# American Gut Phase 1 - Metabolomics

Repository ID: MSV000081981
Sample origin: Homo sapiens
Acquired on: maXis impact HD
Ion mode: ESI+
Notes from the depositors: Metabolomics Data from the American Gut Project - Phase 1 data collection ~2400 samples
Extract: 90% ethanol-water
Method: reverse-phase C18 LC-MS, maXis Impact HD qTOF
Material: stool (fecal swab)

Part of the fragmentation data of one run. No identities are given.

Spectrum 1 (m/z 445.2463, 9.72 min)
> 103.1017		82
> 109.9682		62
> 127.1081		62
> 150.9740		74
> 159.1151		67
> 183.0411		49
> 203.1075		67
> 204.9917		58
> 219.1360		71
> 231.1411		89
> 270.0097		65
> 281.1002		45
> 282.9698		58
> 332.2146		42
> 340.1230		80
> 341.1994		54
> 354.2354		51
> 359.2495		58
> 385.3354		60
> 392.9750		76
> 399.2332		103
> 400.2349		47
> 401.2487		76
> 435.2799		49
> 443.1487		80
> 443.2985		616
> 443.3333		734
> 445.2404		999

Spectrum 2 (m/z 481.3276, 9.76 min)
> 89.0582		212
> 101.0681		234
> 101.0966		189
> 124.9379		136
> 199.1691		159
> 228.1599		189
> 237.1500		287
> 256.2655		295
> 303.1694		159
> 309.6819		144
> 317.1747		227
> 343.0606		136
> 369.2159		159
> 381.2597		204
> 425.2496		182
> 425.8500		189
> 462.8691		174
> 465.3800		174
> 478.5389		151
> 479.2100		159
> 479.2441		356
> 479.3212		999
> 479.5210		129

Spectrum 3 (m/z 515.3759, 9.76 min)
> 106.0851		492
> 128.1540		492
> 139.0529		463
> 170.1176		391
> 206.1147		507
> 233.0709		738
> 249.1018		420
> 251.0768		883
> 252.1619		347
> 255.2300		478
> 268.1784		420
> 278.0953		391
> 283.2681		999
> 299.0656		507
> 311.2899		521
> 312.2957		492
> 328.2136		550
> 453.2244		376
> 469.3210		478
> 481.7324		434
> 496.4534		550
> 497.4965		463
> 507.3525		463
> 511.5312		420
> 512.4596		420
> 512.5031		579
> 513.1432		420
> 513.5001		912

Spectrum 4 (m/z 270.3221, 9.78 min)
> 176.8963		966
> 189.0985		899
> 228.2314		999
> 245.9583		566

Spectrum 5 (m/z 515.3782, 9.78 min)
> 184.0731		344
> 185.1163		704
> 256.2602		377
> 267.1956		524
> 296.9302		393
> 308.8035		311
> 311.2949		852
> 313.2020		262
> 328.1231		360
> 331.1737		540
> 332.1929		508
> 381.6842		623
> 386.3653		442
> 391.7664		360
> 467.3865		295
> 469.3273		999
> 472.9026		393
> 476.3994		360
> 489.3337		426
> 489.8098		262
> 500.3823		442
> 512.3804		966
> 512.4897		524
> 512.9937		606
> 513.2732		360
> 513.3389		278
> 513.5093		590

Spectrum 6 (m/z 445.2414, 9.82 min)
> 80.9486		38
> 89.0599		52
> 139.0742		63
> 157.0858		52
> 165.0865		66
> 188.0432		43
> 191.1048		41
> 207.9629		52
> 227.2056		54
> 233.8265		52
> 263.0153		30
> 341.1933		38
> 378.9284		43
> 383.2726		29
> 399.2487		79
> 402.9706		39
> 405.1897		64
> 405.2311		34
> 427.3533		46
> 431.3083		52
> 442.4633		38
> 443.2053		38
> 443.2978		113
> 443.3344		377
> 445.2432		999

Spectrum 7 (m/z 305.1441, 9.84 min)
> 200.9197		253
> 210.1960		310
> 303.1364		999

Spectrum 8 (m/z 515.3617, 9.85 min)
> 101.0714		385
> 133.0834		385
> 149.0425		414
> 161.1180		556
> 172.0444		314
> 175.1320		414
> 251.0845		271
> 257.0933		342
> 284.2647		542
> 285.1864		500
> 289.1018		357
> 311.2878		799
> 313.2991		300
> 319.9963		342
> 355.1190		514
> 406.2938		514
> 427.3122		385
> 433.1967		328
> 449.3345		642
> 474.2957		357
> 475.0296		471
> 491.3186		542
> 503.8061		428
> 508.0129		357
> 512.3993		328
> 512.4418		999
> 512.8250		385
> 513.3679		614

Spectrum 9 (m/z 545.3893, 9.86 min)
> 80.9498		56
> 103.0392		60
> 107.9659		67
> 142.9787		56
> 150.1158		54
> 163.0265		67
> 167.9575		67
> 198.2509		51
> 233.0655		109
> 233.1775		69
> 240.1147		74
> 241.7277		62
> 264.1062		67
> 283.2650		123
> 284.2665		65
> 293.6846		65
> 307.2066		71
> 338.2137		123
> 364.0965		54
> 371.1700		56
> 436.1334		54
> 466.2956		60
> 479.8544		74
> 501.0666		51
> 523.3681		67
> 527.3527		69
> 542.2656		74
> 545.3930		999

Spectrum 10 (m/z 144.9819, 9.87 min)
> 84.9576		76
> 121.9658		999
> 131.9603		267
> 132.9631		36
> 141.0156		25
> 144.9829		200

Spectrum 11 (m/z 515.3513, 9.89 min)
> 107.9697		63
> 142.9386		59
> 169.1905		73
> 171.0565		47
> 171.1319		53
> 178.0399		49
> 179.0325		49
> 185.0223		87
> 207.0543		57
> 209.0997		59
> 233.0703		42
> 240.1086		65
> 256.2658		51
> 290.2022		65
> 307.0659		71
> 311.2946		73
> 376.1324		55
> 407.0022		51
> 411.1812		55
> 457.2501		59
> 469.3174		44
> 471.3675		93
> 491.3264		57
> 495.3454		59
> 512.4353		107
> 512.5117		180
> 513.3885		75
> 515.3577		999

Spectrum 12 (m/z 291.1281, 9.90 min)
> 80.9445		400
> 157.0379		482
> 182.0369		200
> 183.0362		999
> 187.1011		223
> 203.1780		282
> 206.9847		305
> 228.0965		270
> 238.9903		282
> 259.8973		270
> 261.0826		235
> 261.2890		294
> 262.0821		223
> 262.1028		341
> 269.0873		200
> 271.0392		364
> 275.0957		282
> 288.1170		341
> 289.1622		329

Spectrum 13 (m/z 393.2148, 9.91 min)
> 97.0999		40
> 106.0451		83
> 107.0694		31
> 216.1478		50
> 216.1661		40
> 225.0748		31
> 257.8327		75
> 261.7773		36
> 277.1137		35
> 292.1248		38
> 323.2040		43
> 325.2517		28
> 333.1994		50
> 336.9314		30
> 370.8186		61
> 385.2608		35
> 391.1848		129
> 391.2404		35
> 391.3701		45
> 393.2106		999

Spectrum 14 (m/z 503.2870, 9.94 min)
> 102.1307		53
> 112.0516		48
> 147.0456		45
> 161.1304		48
> 203.1122		41
> 203.1795		38
> 240.9152		40
> 267.0728		33
> 270.9883		61
> 298.0764		35
> 373.2281		66
> 399.2350		66
> 415.2279		28
> 423.2999		35
> 428.1387		35
> 435.2106		31
> 435.8586		43
> 438.2171		58
> 443.1956		30
> 457.2752		119
> 458.2740		76
> 464.2708		31
> 470.8881		41
> 500.3699		46
> 500.4081		48
> 501.2745		46
> 501.3845		227
> 503.2838		999

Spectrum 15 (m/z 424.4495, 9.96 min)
> 123.1191		41
> 125.1332		47
> 179.1035		37
> 195.1171		56
> 209.0891		60
> 271.1660		45
> 272.9553		31
> 297.2592		62
> 305.1314		33
> 314.2121		33
> 316.6633		41
> 338.1216		58
> 363.1525		51
> 364.1200		49
> 421.9554		45
> 422.1194		35
> 422.1917		41
> 422.2393		103
> 422.4358		39
> 424.4541		999

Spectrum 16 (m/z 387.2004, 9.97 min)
> 81.0698		38
> 89.0619		39
> 122.1016		45
> 174.1244		46
> 266.1797		43
> 304.9634		35
> 329.1437		38
> 341.1902		26
> 341.2911		40
> 343.2019		26
> 346.9554		24
> 367.3403		32
> 385.2566		253
> 385.3134		50
> 385.3475		28
> 387.2000		999

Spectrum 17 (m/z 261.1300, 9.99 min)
> 86.0949		26
> 90.9768		29
> 153.0895		20
> 161.0963		36
> 203.0930		25
> 261.1308		999

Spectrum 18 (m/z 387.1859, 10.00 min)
> 80.9430		263
> 82.9438		231
> 133.0832		560
> 161.1286		340
> 177.1077		340
> 184.9801		252
> 185.8934		242
> 196.1754		263
> 212.2382		318
> 316.3076		494
> 339.3550		461
> 341.1495		263
> 341.1930		242
> 344.3345		263
> 346.9873		263
> 367.9332		187
> 369.2038		209
> 371.2432		242
> 385.2060		252
> 385.2491		824
> 385.2727		758
> 385.2968		999
> 385.3647		187
> 385.4682		176

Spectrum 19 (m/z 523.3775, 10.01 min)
> 89.0588		93
> 124.0876		105
> 140.0603		155
> 192.9108		124
> 196.0895		155
> 226.0486		101
> 240.1173		105
> 277.0019		139
> 279.7777		163
> 297.1505		159
> 311.2912		105
> 351.2214		135
> 365.2337		105
> 437.1981		105
> 452.2396		108
> 457.8459		108
> 464.3052		108
> 479.3248		190
> 480.3252		108
> 483.2091		116
> 493.9456		101
> 497.2657		135
> 503.3103		143
> 509.4121		182
> 520.1393		116
> 521.2413		128
> 521.3016		174
> 523.3783		999

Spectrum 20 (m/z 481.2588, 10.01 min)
> 89.0612		67
> 169.1013		56
> 178.1189		70
> 215.0862		53
> 282.2764		60
> 311.1326		176
> 321.1414		67
> 343.1920		72
> 361.2223		58
> 401.9671		81
> 465.3401		51
> 465.3841		49
> 466.3849		46
> 469.2527		72
> 477.8653		46
> 478.1164		39
> 478.3035		53
> 479.0839		44
> 479.2024		107
> 479.2560		107
> 479.3262		779
> 481.2597		999

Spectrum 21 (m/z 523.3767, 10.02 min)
> 90.0539		97
> 133.0870		79
> 137.1350		113
> 163.0269		91
> 163.0616		97
> 179.0027		88
> 183.0350		75
> 189.0576		122
> 199.0947		85
> 233.0723		88
> 239.8478		82
> 257.2493		97
> 260.9890		94
> 283.2623		217
> 284.2639		85
> 293.1833		91
> 293.6941		113
> 359.2329		113
> 410.4066		72
> 435.3254		72
> 479.3178		154
> 479.8105		110
> 497.2458		176
> 503.3009		79
> 520.3290		157
> 520.8168		110
> 521.3159		320
> 523.3778		999

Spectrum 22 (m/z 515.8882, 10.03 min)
> 101.0669		347
> 104.1101		708
> 118.0681		569
> 144.0681		416
> 154.9414		666
> 172.9004		430
> 183.0231		333
> 207.0527		582
> 219.0933		291
> 233.0733		458
> 237.0584		527
> 251.0798		375
> 283.2609		319
> 284.2735		444
> 295.1118		388
> 307.7054		305
> 311.2982		999
> 321.1229		375
> 331.2260		444
> 351.2333		458
> 382.2736		319
> 411.2757		319
> 413.2858		291
> 471.3167		375
> 472.3568		680
> 512.8577		555
> 513.3333		333
> 515.8839		624

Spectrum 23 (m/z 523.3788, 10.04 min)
> 124.0877		110
> 132.9907		85
> 134.0898		69
> 158.9666		87
> 174.0770		77
> 177.1160		182
> 220.0919		92
> 251.0782		69
> 277.1066		82
> 281.0883		85
> 307.7006		72
> 315.1907		95
> 329.6879		95
> 329.7208		95
> 330.2566		102
> 337.2202		138
> 353.1314		79
> 353.3008		74
> 403.2460		74
> 407.0640		74
> 426.2250		72
> 435.3263		74
> 465.2258		110
> 479.3280		113
> 480.3254		85
> 503.2991		72
> 521.5269		102
> 523.3787		999

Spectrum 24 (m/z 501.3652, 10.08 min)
> 87.0418		652
> 89.0618		444
> 100.1138		500
> 101.0715		389
> 175.1330		375
> 178.9993		430
> 199.1682		347
> 203.1263		638
> 232.1322		444
> 250.1735		541
> 264.8445		486
> 298.9863		541
> 307.6943		583
> 331.1807		472
> 399.2384		527
> 435.0764		527
> 435.2237		347
> 453.2255		389
> 457.2830		999
> 457.3318		416
> 458.2765		708
> 458.3094		472
> 459.3011		361
> 498.4446		444
> 498.5022		444
> 499.2408		624
> 499.3045		777
> 499.3644		791

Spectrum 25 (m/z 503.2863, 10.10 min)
> 133.0887		49
> 140.9994		59
> 174.0706		44
> 174.1331		57
> 182.0433		33
> 189.0460		44
> 190.9037		63
> 207.0533		40
> 226.9343		43
> 240.1150		52
> 267.0806		33
> 283.1269		46
> 291.1451		41
> 329.7087		54
> 330.2203		52
> 341.2012		43
> 363.2436		49
> 395.8419		35
> 406.3760		70
> 435.2005		38
> 457.2786		101
> 457.3257		43
> 458.2748		57
> 483.1474		48
> 487.0070		33
> 500.3719		38
> 501.3640		422
> 503.2841		999

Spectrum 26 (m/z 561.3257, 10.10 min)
> 91.0623		46
> 123.1151		66
> 124.0872		97
> 237.1111		44
> 264.2696		42
> 283.1544		40
> 295.9109		49
> 310.3078		46
> 311.2935		64
> 337.2115		53
> 354.9624		37
> 359.1011		48
> 365.9500		84
> 416.2526		44
> 427.2825		37
> 457.2786		39
> 505.3055		49
> 514.3947		59
> 515.2964		123
> 516.3324		44
> 516.7071		49
> 558.3408		70
> 558.3998		44
> 559.2313		37
> 559.3810		907
> 559.4645		123
> 559.5175		339
> 561.3262		999

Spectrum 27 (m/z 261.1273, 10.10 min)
> 199.1518		48
> 217.1520		38
> 226.2830		32
> 261.1306		999

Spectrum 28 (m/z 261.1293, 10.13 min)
> 90.9760		40
> 96.0834		24
> 174.9974		17
> 183.1000		19
> 190.0565		19
> 213.8024		33
> 219.0998		44
> 227.1565		35
> 242.1045		30
> 242.9778		28
> 261.1317		999

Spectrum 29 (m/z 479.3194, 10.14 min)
> 98.9530		70
> 98.9837		84
> 115.0750		60
> 124.9506		68
> 134.0202		72
> 149.0941		84
> 172.9815		70
> 236.0069		63
> 242.2915		68
> 251.1280		63
> 257.2668		65
> 311.1395		55
> 338.3847		94
> 360.2324		60
> 409.8205		116
> 411.2239		53
> 415.0158		53
> 417.1859		60
> 421.2362		80
> 433.0400		58
> 433.2932		77
> 435.3537		72
> 437.1156		55
> 476.2679		60
> 476.3921		99
> 477.2265		77
> 477.2717		94
> 479.3254		999

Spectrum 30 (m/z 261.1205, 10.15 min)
> 90.9776		999
> 176.0117		459
> 189.0818		491
> 233.8893		344

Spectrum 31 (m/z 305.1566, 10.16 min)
> 80.9479		33
> 87.0452		21
> 92.0600		41
> 100.9492		27
> 113.0598		33
> 168.9669		39
> 212.2366		33
> 215.0654		28
> 249.0494		31
> 285.2992		31
> 294.2393		35
> 303.1403		65
> 305.1571		999

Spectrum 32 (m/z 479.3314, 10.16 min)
> 98.9861		239
> 124.9387		203
> 133.0851		119
> 173.0173		139
> 177.1063		84
> 242.9315		111
> 268.9519		92
> 270.9090		64
> 284.2431		80
> 311.1306		175
> 312.9993		167
> 322.2499		96
> 339.1793		119
> 348.9636		84
> 363.9384		88
> 378.3102		111
> 389.3375		84
> 404.9808		64
> 420.2115		131
> 435.9947		143
> 477.2693		68
> 477.3122		92
> 479.3251		999

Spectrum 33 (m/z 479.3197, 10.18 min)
> 85.0710		159
> 126.0145		209
> 133.9879		134
> 150.1404		194
> 226.9556		114
> 260.0573		164
> 286.1018		89
> 311.1366		288
> 329.3132		109
> 335.1481		144
> 391.3254		129
> 395.2896		179
> 406.1698		99
> 419.2346		164
> 421.2108		89
> 423.1170		124
> 436.9947		184
> 437.3577		85
> 459.2771		204
> 475.2392		99
> 476.3066		104
> 477.2988		219
> 479.3185		999

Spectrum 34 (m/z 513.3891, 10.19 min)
> 89.0518		352
> 133.0158		386
> 147.0412		386
> 188.9063		284
> 195.1353		601
> 256.2607		261
> 256.8160		250
> 300.3139		204
> 303.1046		193
> 312.3015		431
> 362.9245		227
> 393.2186		227
> 411.2836		193
> 425.3360		182
> 448.0380		284
> 457.3493		216
> 469.3083		375
> 477.1590		216
> 482.1694		284
> 495.3990		261
> 510.4148		193
> 511.3277		307
> 513.3875		999

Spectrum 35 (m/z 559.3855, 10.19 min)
> 105.0700		52
> 145.0892		44
> 213.0957		54
> 225.8747		32
> 261.1634		27
> 295.8944		34
> 313.1971		29
> 333.1519		35
> 334.9654		39
> 370.9542		27
> 373.3052		34
> 376.2571		34
> 401.1187		49
> 421.0934		50
> 421.2922		30
> 495.3070		55
> 515.2866		29
> 515.3143		49
> 517.1971		30
> 517.3363		27
> 524.3176		37
> 544.5223		37
> 556.3777		65
> 556.5396		54
> 557.2397		49
> 557.3658		104
> 557.4379		44
> 559.3824		999

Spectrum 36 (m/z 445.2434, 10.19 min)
> 80.9517		34
> 89.0599		29
> 165.0928		29
> 177.0888		27
> 208.9147		33
> 232.1655		34
> 311.1805		25
> 339.2181		24
> 341.1890		35
> 343.0104		24
> 355.2392		18
> 399.2480		68
> 400.2379		24
> 422.9531		42
> 429.0728		24
> 439.8423		33
> 442.3294		24
> 442.3984		25
> 442.4326		24
> 443.2628		26
> 443.3039		175
> 443.3325		185
> 445.2380		999

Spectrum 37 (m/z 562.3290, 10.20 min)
> 80.9537		46
> 81.0291		41
> 108.9779		64
> 124.0906		119
> 227.1376		38
> 243.1165		49
> 273.7411		53
> 282.2884		47
> 310.3111		87
> 311.3155		38
> 402.2261		38
> 465.5355		62
> 513.3680		50
> 515.3174		67
> 518.9603		38
> 528.5236		46
> 545.1608		43
> 552.0723		41
> 558.3663		52
> 559.2761		47
> 559.3818		999
> 559.5208		174
> 559.8006		46
> 559.8669		59
> 560.3500		81
> 560.3875		201
> 560.5118		69
> 562.3286		431

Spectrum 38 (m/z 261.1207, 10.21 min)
> 104.0559		400
> 127.0521		574
> 184.1659		774
> 206.0941		999
> 208.0747		524
> 217.1344		849
> 245.1567		874

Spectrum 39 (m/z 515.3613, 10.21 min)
> 89.0594		37
> 90.9658		43
> 115.0807		67
> 147.0421		80
> 159.9080		47
> 168.9979		54
> 230.2443		58
> 238.2142		50
> 276.9825		30
> 285.8090		58
> 298.8672		60
> 382.3070		37
> 412.2709		33
> 471.9585		43
> 473.1684		32
> 473.8464		39
> 481.4708		47
> 497.3655		39
> 512.0234		50
> 512.1600		37
> 512.4125		61
> 512.4637		33
> 512.5020		100
> 513.2147		37
> 513.2664		63
> 513.3337		65
> 513.3917		478
> 515.3560		999

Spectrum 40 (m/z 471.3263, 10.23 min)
> 105.0728		48
> 115.0785		60
> 147.0026		43
> 149.1333		27
> 161.0765		33
> 171.1400		54
> 186.9974		46
> 224.1019		47
> 307.1104		23
> 325.0972		34
> 331.1823		43
> 386.1815		58
> 425.3000		34
> 447.3835		47
> 452.3668		27
> 468.2540		31
> 468.3545		36
> 469.2026		51
> 469.3088		40
> 469.3475		23
> 471.3300		999

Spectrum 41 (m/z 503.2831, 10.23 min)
> 101.0697		52
> 125.0983		49
> 136.0855		35
> 155.0653		37
> 311.3007		99
> 313.1971		37
> 314.7975		61
> 315.2007		54
> 329.1718		30
> 340.2597		37
> 343.1428		66
> 353.2277		34
> 361.2059		34
> 369.2115		51
> 381.1571		45
> 437.2258		34
> 457.2378		45
> 457.2846		152
> 459.2808		49
> 463.3747		39
> 485.3443		35
> 500.1993		44
> 500.3827		35
> 500.4887		64
> 501.3013		101
> 501.3735		231
> 501.4990		35
> 503.2852		999

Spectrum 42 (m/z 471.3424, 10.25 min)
> 197.1160		397
> 225.0531		356
> 276.9418		328
> 282.9818		315
> 299.2386		274
> 321.9714		602
> 357.2343		356
> 379.3077		397
> 401.0403		246
> 413.1997		274
> 429.1214		233
> 429.2893		233
> 468.3697		520
> 468.4240		287
> 469.2271		807
> 469.3188		999
> 469.3951		315

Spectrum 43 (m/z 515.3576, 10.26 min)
> 83.0848		29
> 84.0472		45
> 90.9787		32
> 120.0040		58
> 133.0874		46
> 181.0902		36
> 209.1207		46
> 220.1798		38
> 229.2197		31
> 244.1241		38
> 247.1706		46
> 275.3401		34
> 303.1439		34
> 311.1331		35
> 393.0926		35
> 437.2393		51
> 439.8270		35
> 472.9238		56
> 473.9938		45
> 479.3399		42
> 512.2911		74
> 512.3981		73
> 512.4559		52
> 512.5043		63
> 513.3248		66
> 513.3885		271
> 513.4965		55
> 515.3542		999

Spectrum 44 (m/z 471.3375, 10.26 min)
> 132.1052		674
> 159.1143		824
> 160.1113		899
> 167.0712		824
> 226.9614		600
> 235.1010		625
> 306.1489		475
> 317.1446		799
> 371.2357		674
> 415.4933		750
> 425.3381		524
> 466.2169		425
> 468.2622		574
> 468.3515		724
> 468.9828		475
> 469.1905		574
> 469.3185		974
> 469.4198		600
> 469.7062		999

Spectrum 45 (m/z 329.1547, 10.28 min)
> 102.0901		101
> 103.0563		107
> 124.0905		119
> 203.0567		104
> 204.9795		125
> 207.1231		95
> 229.0998		86
> 261.0218		64
> 283.1835		61
> 287.1553		86
> 287.2357		122
> 292.8214		73
> 301.1329		76
> 327.1782		82
> 329.1558		999

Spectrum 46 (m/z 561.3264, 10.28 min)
> 129.1013		52
> 148.8657		57
> 195.1388		31
> 225.1095		30
> 281.1145		49
> 283.1503		30
> 299.1405		28
> 310.3123		25
> 313.2046		39
> 353.1096		41
> 365.1100		49
> 386.8854		63
> 399.2413		35
> 440.3359		46
> 443.8051		35
> 513.3610		25
> 515.3193		79
> 516.3354		57
> 519.2768		42
> 539.3434		30
> 549.8262		36
> 554.4053		25
> 558.4209		35
> 559.3777		999
> 559.5135		225
> 561.3281		775

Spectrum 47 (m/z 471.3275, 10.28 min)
> 162.9033		48
> 189.8332		77
> 218.0929		41
> 225.1577		37
> 257.2232		68
> 305.1346		50
> 333.2043		48
> 349.1972		52
> 353.1774		46
> 358.2397		37
> 365.1443		83
> 425.3343		43
> 441.3140		35
> 447.9834		39
> 455.6583		89
> 468.3570		60
> 469.1943		39
> 469.2755		50
> 469.3314		60
> 469.3925		48
> 471.3294		999

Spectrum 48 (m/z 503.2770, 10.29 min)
> 89.0645		41
> 122.0721		38
> 216.0300		61
> 233.0809		41
> 265.2477		43
> 283.1102		43
> 284.2936		43
> 319.1427		70
> 323.0075		54
> 323.1563		54
> 333.9412		52
> 366.1656		49
> 397.3650		81
> 399.2326		57
> 437.2415		31
> 457.2773		147
> 458.2758		41
> 458.3037		63
> 459.2874		47
> 464.9778		29
> 481.9415		52
> 500.3045		59
> 500.9695		31
> 501.2610		49
> 501.3398		145
> 501.3755		137
> 503.2792		999

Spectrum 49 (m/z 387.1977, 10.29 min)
> 131.1066		51
> 251.0015		43
> 254.1462		35
> 284.2599		57
> 324.1151		66
> 339.3527		78
> 341.1913		174
> 367.3329		37
> 368.9751		45
> 369.2760		82
> 385.2581		441
> 387.2007		999

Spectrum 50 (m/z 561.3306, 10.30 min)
> 87.0413		68
> 89.0625		62
> 140.0408		62
> 174.9556		58
> 185.1271		60
> 199.1309		42
> 225.8849		64
> 242.2828		72
> 271.1143		66
> 347.8999		70
> 399.2269		42
> 401.1306		44
> 415.2393		44
> 445.2574		60
> 457.2718		54
> 461.1757		58
> 469.3191		80
> 472.4823		46
> 512.9414		58
> 515.1948		50
> 515.3196		256
> 530.8538		52
> 533.3398		100
> 555.3093		54
> 558.4875		42
> 559.3784		959
> 559.5219		190
> 561.3251		999

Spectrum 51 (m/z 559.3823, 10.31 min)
> 111.1144		49
> 135.0003		39
> 175.1277		39
> 189.1651		57
> 198.8653		26
> 261.1675		72
> 282.2758		28
> 283.0259		46
> 328.2760		59
> 353.1154		57
> 357.1919		49
> 365.1708		54
> 423.1539		28
> 478.3235		29
> 515.0780		29
> 515.2801		38
> 515.3219		95
> 516.3261		49
> 528.4045		28
> 540.4458		46
> 542.3794		29
> 553.3950		29
> 556.3714		38
> 557.3148		31
> 557.3857		69
> 557.4323		41
> 559.3804		999
